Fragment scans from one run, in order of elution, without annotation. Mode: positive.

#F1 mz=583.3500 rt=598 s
{"ms2": {"242.1470": 12,"241.1433": 100,"240.1309": 8,"239.1277": 47,"198.1207": 7,"197.1172": 70,"195.1383": 4,"195.1015": 9,"179.1067": 18,"177.1124": 3,"177.0908": 3,"169.1223": 4,"151.1117": 12,"133.0860": 15,"123.1170": 5}}

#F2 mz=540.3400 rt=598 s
{"ms2": {"301.0588": 5,"299.0610": 3,"242.1465": 17,"241.1432": 100,"240.1311": 7,"239.1275": 30,"199.0963": 6,"198.1207": 10,"197.1172": 80,"195.1015": 13,"179.1066": 23,"177.1127": 6,"177.0901": 4,"169.1221": 6,"167.0700": 10,"151.1118": 11,"133.0860": 28,"123.1170": 5,"113.0600": 34}}

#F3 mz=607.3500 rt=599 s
{"ms2": {"591.3372": 13,"589.3216": 7,"367.2112": 8,"353.1939": 8,"351.1802": 5,"307.1545": 6,"281.1748": 6,"241.1443": 12,"241.1063": 5,"239.1276": 76,"220.1045": 7,"219.1377": 5,"219.1017": 44,"217.0859": 5,"202.0947": 7,"201.0910": 35,"197.1169": 10,"195.1016": 21,"179.1068": 6,"177.1121": 18,"177.0910": 10,"176.0789": 15,"175.0755": 100,"174.0630": 11,"173.0597": 23,"167.0697": 9,"149.0961": 7,"133.0860": 65}}

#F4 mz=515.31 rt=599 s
{"ms2": {"217.0858": 19,"177.1122": 4,"174.0630": 10,"173.0597": 100,"167.0703": 11,"133.0860": 19,"113.0601": 11}}

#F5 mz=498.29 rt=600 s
{"ms2": {"241.1436": 12,"217.0855": 17,"197.1176": 10,"189.0913": 4,"179.1075": 4,"177.1127": 8,"174.0631": 10,"173.0597": 100,"168.0732": 4,"167.0703": 44,"145.0650": 4,"139.0755": 3,"133.0860": 49,"124.0808": 4,"113.0600": 81,"106.0523": 62,"105.0339": 13}}

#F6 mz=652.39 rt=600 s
{"ms2": {"635.3644": 5,"353.1957": 7,"351.1788": 4,"309.1693": 5,"281.1745": 6,"243.1218": 4,"241.1437": 13,"241.1063": 4,"240.1309": 13,"239.1277": 100,"225.1118": 6,"219.1373": 4,"219.1016": 23,"209.1536": 4,"202.0944": 11,"201.0910": 68,"197.1168": 10,"195.1018": 20,"193.1224": 6,"183.0806": 4,"179.1065": 6,"177.1121": 13,"177.0909": 15,"176.0797": 8,"175.0754": 46,"173.0596": 4,"157.0650": 7,"149.0962": 9}}

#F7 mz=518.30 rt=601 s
{"ms2": {"503.2851": 6,"501.2676": 4,"367.2108": 4,"359.0282": 7,"345.9750": 4,"344.9761": 15,"300.0615": 13,"299.0615": 54,"281.0511": 3,"251.0911": 3,"239.0943": 5,"220.1042": 4,"219.1017": 28,"218.0891": 4,"217.0858": 18,"202.0944": 4,"201.0911": 26,"189.0909": 4,"177.1125": 11,"176.0790": 12,"175.0754": 90,"174.0632": 14,"173.0598": 100,"167.0703": 15,"167.0555": 13,"149.0451": 9,"133.0860": 51,"113.0601": 20}}

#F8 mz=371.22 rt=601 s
{"ms2": {"357.0689": 3,"356.0696": 5,"355.0698": 14,"303.0195": 3,"299.0615": 8,"287.0070": 17,"286.0096": 27,"285.0094": 100,"268.9776": 11,"239.1283": 3,"197.1175": 4,"195.1018": 4,"179.1069": 4,"177.0910": 5,"167.0554": 4,"151.1116": 5,"149.0962": 4,"133.0860": 10,"129.0548": 3,"121.1015": 4,"113.0599": 6,"111.0445": 3,"91.0579": 36,"89.0603": 18}}

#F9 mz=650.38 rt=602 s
{"ms2": {"635.3641": 9,"633.3480": 6,"368.2155": 5,"367.2109": 18,"353.1947": 8,"351.1804": 8,"307.1537": 5,"281.1744": 6,"279.1592": 6,"277.1787": 5,"241.1430": 12,"239.1274": 15,"220.1052": 7,"219.1342": 6,"219.1015": 45,"217.0860": 24,"202.0943": 12,"201.0909": 85,"197.1169": 11,"189.0912": 5,"183.0803": 5,"179.1069": 5,"177.1122": 17,"176.0788": 13,"175.0754": 100,"174.0632": 15,"173.0597": 89,"157.0647": 8}}

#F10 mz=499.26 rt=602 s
{"ms2": {"219.1019": 6,"217.0859": 9,"177.1126": 8,"175.0754": 19,"174.0633": 6,"173.0597": 44,"168.0738": 3,"167.0702": 29,"139.0754": 3,"133.0859": 43,"114.0630": 6,"113.0600": 100,"106.0522": 36,"105.0339": 14}}

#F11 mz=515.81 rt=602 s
{"ms2": {"219.1017": 7,"218.0898": 3,"217.0859": 22,"201.0908": 7,"177.1122": 7,"175.0753": 21,"174.0631": 13,"173.0597": 100,"167.0702": 20,"133.0860": 27,"113.0600": 10}}

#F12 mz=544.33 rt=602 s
{"ms2": {"239.1267": 4,"219.1014": 12,"217.0859": 11,"201.0908": 4,"199.0960": 4,"177.1127": 10,"176.0787": 3,"175.0753": 29,"174.0630": 6,"173.0597": 45,"167.0703": 8,"157.0859": 3,"134.0894": 3,"133.0860": 47,"121.0652": 3,"114.0634": 8,"113.0600": 100}}

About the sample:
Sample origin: Theonella swinhoei
Acquired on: Q Exactive
Preparation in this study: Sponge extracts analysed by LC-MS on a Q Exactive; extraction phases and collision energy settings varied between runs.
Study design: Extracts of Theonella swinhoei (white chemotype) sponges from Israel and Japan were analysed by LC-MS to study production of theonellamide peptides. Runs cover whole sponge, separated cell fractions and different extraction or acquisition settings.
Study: Theonella swinhoei (white chemotype)
Accession: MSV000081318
